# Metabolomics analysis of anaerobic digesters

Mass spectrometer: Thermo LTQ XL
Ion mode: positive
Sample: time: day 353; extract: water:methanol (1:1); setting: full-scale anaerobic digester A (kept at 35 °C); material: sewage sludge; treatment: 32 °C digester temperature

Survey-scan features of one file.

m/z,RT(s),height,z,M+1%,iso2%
112.050,305,4.1e5,-,-,-
112.050,308,5.0e5,-,-,-
79.989,311,9.9e5,-,-,-
144.982,318,4.9e5,1,3,-
112.050,318,9.6e5,1,1,-
79.989,318,8.5e5,-,-,-
152.056,321,4.2e5,-,-,-
112.050,322,1.0e6,-,-,-
274.274,325,4.5e6,1,15,-
79.989,325,1.1e6,-,-,-
286.114,327,1.8e6,-,-,-
112.050,327,1.1e6,-,-,-
164.110,327,4.6e5,1,4,-
144.982,328,4.7e5,-,-,-
112.050,329,1.3e6,-,-,-
64.015,329,5.0e5,-,-,-
112.050,331,1.3e6,1,2,-
152.056,333,8.4e5,-,-,-
59.060,333,5.1e5,-,-,-
79.989,335,1.2e6,-,-,-
228.098,335,4.9e5,1,6,-
64.015,336,6.3e5,-,-,-
79.989,337,1.2e6,-,-,-
152.056,337,9.1e5,-,-,-
79.989,337,1.1e6,-,-,-
112.050,338,1.2e6,-,-,-
152.056,340,1.0e6,-,-,-
79.989,341,1.1e6,1,1,-
112.050,341,1.1e6,-,-,-
152.056,343,1.0e6,1,3,-
79.989,344,9.2e5,-,-,-
164.110,344,6.2e5,-,-,-
59.060,346,6.0e5,-,-,-
112.050,348,7.8e5,-,-,-
453.344,352,2.4e6,1,14,1
475.325,353,1.5e6,1,13,2
59.060,353,5.7e5,-,-,-
79.989,354,8.4e5,-,-,-
59.060,361,5.7e5,-,-,-
59.060,364,6.5e5,1,2,-
79.989,364,4.4e5,-,-,-
164.110,366,1.1e6,1,3,-
59.060,366,7.4e5,1,2,-
79.989,366,4.1e5,-,-,-
164.110,372,1.1e6,-,-,-
304.300,373,7.1e5,1,13,1
59.060,373,6.2e5,-,-,-
290.269,374,7.6e5,1,11,-
59.060,377,4.9e5,-,-,-
59.060,379,4.6e5,-,-,-
274.274,380,2.0e7,1,17,-
59.060,388,6.0e5,-,-,-
101.071,395,6.0e5,-,-,-
318.300,396,1.2e6,1,11,-
59.060,401,7.0e5,-,-,-
101.071,404,8.2e5,-,-,-
59.060,404,7.9e5,-,-,-
164.110,405,1.5e6,-,-,-
244.263,405,5.6e5,1,9,-
59.060,406,7.9e5,-,-,-
101.071,407,9.9e5,-,-,-
101.071,412,1.1e6,-,-,-
59.060,412,9.9e5,-,-,-
164.110,413,1.8e6,-,-,-
59.060,413,8.0e5,-,-,-
59.060,414,8.4e5,-,-,-
230.248,419,4.5e6,1,15,-
59.060,419,8.0e5,-,-,-
59.060,420,8.2e5,-,-,-
59.060,423,7.5e5,-,-,-
59.060,425,8.8e5,-,-,-
101.071,429,1.1e6,-,-,-
164.110,432,1.9e6,-,-,-
101.071,437,1.0e6,-,-,-
59.060,441,7.8e5,-,-,-
679.511,442,2.3e6,1,26,5
701.493,442,1.6e6,1,28,6
717.467,442,4.3e5,1,33,7
359.233,445,2.4e6,2,36,-
59.060,445,8.7e5,-,-,-
101.071,445,8.1e5,-,-,-
164.110,447,2.3e6,-,-,-
59.060,451,1.1e6,-,-,-
101.071,451,7.7e5,-,-,-
123.091,454,5.2e5,-,-,-
59.060,454,1.4e6,-,-,-
123.091,457,6.5e5,-,-,-
164.110,458,2.6e6,-,-,-
59.060,460,1.3e6,-,-,-
101.071,461,1.4e6,-,-,-
59.060,463,1.3e6,-,-,-
123.091,463,8.8e5,-,-,-
101.071,468,1.5e6,1,2,-
59.060,470,1.3e6,-,-,-
59.060,472,1.6e6,-,-,-
101.071,473,1.4e6,-,-,-
123.091,474,1.8e6,-,-,-
123.091,478,1.9e6,-,-,-
164.110,479,3.6e6,-,-,-
123.091,480,2.4e6,-,-,-
164.110,485,3.7e6,-,-,-
123.091,485,2.5e6,1,4,-
59.060,485,1.5e6,-,-,-
101.071,485,1.5e6,-,-,-
59.060,489,1.4e6,-,-,-
101.071,489,1.1e6,-,-,-
59.060,490,1.5e6,-,-,-
59.060,494,1.7e6,-,-,-
59.060,496,1.8e6,-,-,-
101.071,496,8.7e5,-,-,-
79.989,496,4.9e5,-,-,-
59.060,498,1.5e6,1,2,-
123.091,498,1.9e6,-,-,-
164.110,499,4.0e6,-,-,-
59.060,499,1.9e6,1,2,-
123.091,501,1.7e6,-,-,-
123.091,503,1.9e6,-,-,-
123.091,505,1.9e6,-,-,-
59.060,507,2.0e6,1,1,-
164.110,507,3.9e6,-,-,-
101.071,507,4.8e5,-,-,-
59.060,512,2.8e6,-,-,-
79.989,513,4.8e5,-,-,-
59.060,516,3.0e6,-,-,-
164.110,520,2.1e6,-,-,-
123.091,520,1.4e6,-,-,-
59.060,523,3.0e6,1,2,-
164.110,523,2.1e6,-,-,-
123.091,524,9.9e5,-,-,-
59.060,526,3.0e6,-,-,-
79.989,526,5.9e5,-,-,-
123.091,529,8.7e5,-,-,-
59.060,531,2.9e6,-,-,-
59.060,534,2.8e6,-,-,-
164.110,540,2.5e6,-,-,-
59.060,541,3.0e6,-,-,-
79.989,542,6.9e5,-,-,-
132.102,542,4.2e5,-,-,-
59.060,544,2.9e6,-,-,-
59.060,546,3.2e6,-,-,-
79.989,550,8.0e5,-,-,-
59.060,550,3.0e6,-,-,-
59.060,551,3.0e6,-,-,-
79.989,551,8.3e5,-,-,-
59.060,553,3.0e6,-,-,-
59.060,559,2.9e6,-,-,-
79.989,559,9.0e5,-,-,-
59.060,560,2.9e6,-,-,-
79.989,562,9.6e5,-,-,-
59.060,563,2.8e6,-,-,-
59.060,566,2.5e6,-,-,-
59.060,569,2.1e6,-,-,-
59.060,572,1.8e6,-,-,-
79.989,572,9.0e5,-,-,-
59.060,574,2.1e6,-,-,-
79.989,574,1.1e6,-,-,-
59.060,576,1.8e6,-,-,-
79.989,576,1.1e6,-,-,-
164.110,577,3.5e6,-,-,-
79.989,577,1.2e6,1,1,5
200.023,577,1.0e6,-,-,-
64.015,582,4.2e5,-,-,-
59.060,583,1.5e6,-,-,-
59.060,585,1.9e6,-,-,-
79.989,585,1.0e6,-,-,-
118.086,586,5.5e5,-,-,-
164.110,587,3.6e6,-,-,-
324.069,589,1.1e6,-,-,-
118.086,590,6.7e5,-,-,-
59.060,593,1.5e6,-,-,-
118.086,593,8.4e5,-,-,-
59.060,594,1.5e6,-,-,-
164.110,595,3.8e6,-,-,-
59.060,597,1.6e6,-,-,-
118.086,597,1.3e6,1,1,-
79.989,597,9.0e5,-,-,-
176.139,597,7.1e5,1,4,-
60.044,597,4.1e5,-,-,-
164.110,598,6.6e6,1,4,2
59.060,598,1.5e6,-,-,-
344.167,598,8.5e5,1,6,4
118.086,600,1.1e6,1,2,-
303.068,602,2.4e7,1,8,8
320.094,602,1.1e7,1,7,7
622.155,602,4.2e5,1,19,-
164.110,605,3.3e6,-,-,-
59.060,613,1.3e6,-,-,-
118.086,613,9.3e5,1,3,-
164.110,616,6.9e6,1,0,-
286.114,616,5.4e6,1,6,1
341.024,616,4.3e5,-,-,-
118.086,617,9.4e5,-,-,-
79.989,617,5.0e5,-,-,-
164.110,621,7.8e6,1,4,2
344.167,621,1.5e6,1,6,4
79.989,621,6.5e5,1,1,-
59.060,622,1.4e6,-,-,-
118.086,622,9.3e5,-,-,-
64.015,623,4.4e5,-,-,-
79.989,625,6.8e5,-,-,-
